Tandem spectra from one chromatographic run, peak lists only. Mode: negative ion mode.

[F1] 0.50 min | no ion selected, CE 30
78.9606 19
101.0240 6
114.0567 9
124.0088 23
140.0123 20
145.0611 9
179.0562 7
315.0511 9
341.1125 23
376.1041 100
377.1082 14
466.1283 11
482.1337 11
718.2302 8

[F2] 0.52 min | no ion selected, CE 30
78.9609 28
89.0250 7
101.0241 5
114.0573 7
124.0071 22
140.0121 30
145.0637 10
179.0574 7
315.0525 11
341.1116 26
376.1026 100
377.1067 12
466.1253 8
482.1309 13

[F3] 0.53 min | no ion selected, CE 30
59.0165 8
71.0158 7
78.9604 39
124.0076 20
140.0147 34
145.0634 13
168.0463 6
179.0568 7
315.0524 10
341.1131 27
376.1049 100
377.1091 15
482.1362 16
718.2214 6

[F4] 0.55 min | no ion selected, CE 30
59.0151 10
78.9606 69
101.0245 8
114.0531 12
124.0062 18
140.0142 51
161.0460 7
168.0458 15
179.0521 10
315.0440 14
341.1047 35
376.1031 100
377.0995 16
482.1345 12

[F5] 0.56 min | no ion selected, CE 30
71.0122 8
78.9602 62
89.0240 9
101.0246 9
124.0086 11
140.0125 48
161.0425 8
168.0416 14
215.1164 8
315.0518 17
341.1139 29
376.1012 100
377.1035 16
482.1314 11

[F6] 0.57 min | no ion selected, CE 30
59.0140 17
78.9585 88
89.0209 8
101.0242 14
124.0033 19
140.0137 60
145.0624 10
161.0480 9
168.0405 16
179.0503 9
315.0562 16
341.1144 34
376.1011 100
377.0960 19

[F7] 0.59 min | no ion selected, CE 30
59.0124 12
71.0157 10
78.9589 100
79.9537 7
89.0252 8
101.0232 8
124.0094 16
140.0112 45
168.0439 17
315.0454 7
341.1136 25
376.0970 58
377.0960 13
482.1418 8

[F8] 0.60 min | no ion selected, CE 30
59.0164 22
78.9594 100
101.0282 10
124.0101 13
140.0136 60
141.0133 11
148.0474 13
154.0576 11
168.0458 17
179.0563 9
315.0544 17
341.1122 23
376.1008 71
377.1059 13

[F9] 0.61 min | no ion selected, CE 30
59.0158 16
78.9604 100
96.9675 7
112.9932 5
124.0049 10
131.0840 6
140.0123 34
141.0165 6
161.0445 10
179.0606 6
315.0508 7
341.1113 17
376.1037 60
377.1128 10

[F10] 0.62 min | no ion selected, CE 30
59.0186 26
78.9615 100
89.0208 11
112.9922 11
124.0064 20
140.0138 38
145.0649 9
148.0523 9
154.0600 11
161.0405 9
168.0575 13
216.9922 9
341.1105 22
376.1020 60

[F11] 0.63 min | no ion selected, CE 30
59.0165 31
71.0159 8
78.9585 100
80.7898 8
124.0083 23
125.9993 8
127.0037 8
140.0116 46
148.0343 10
154.0547 10
156.9924 13
341.1128 15
376.0991 97
378.0986 12

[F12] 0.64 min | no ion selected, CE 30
59.0158 49
78.9600 100
101.0260 11
114.0564 11
124.0053 21
131.0879 13
140.0119 55
141.0134 11
148.0474 18
154.0621 16
156.9885 11
173.0058 11
341.1067 21
376.1024 74

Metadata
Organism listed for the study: Drosophila melanogaster
Mass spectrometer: Waters Xevo QTofMS
Sample: genotype: wild-type; sex: male; organism: Drosophila melanogaster; age: 7 days; strain: w1118
Project: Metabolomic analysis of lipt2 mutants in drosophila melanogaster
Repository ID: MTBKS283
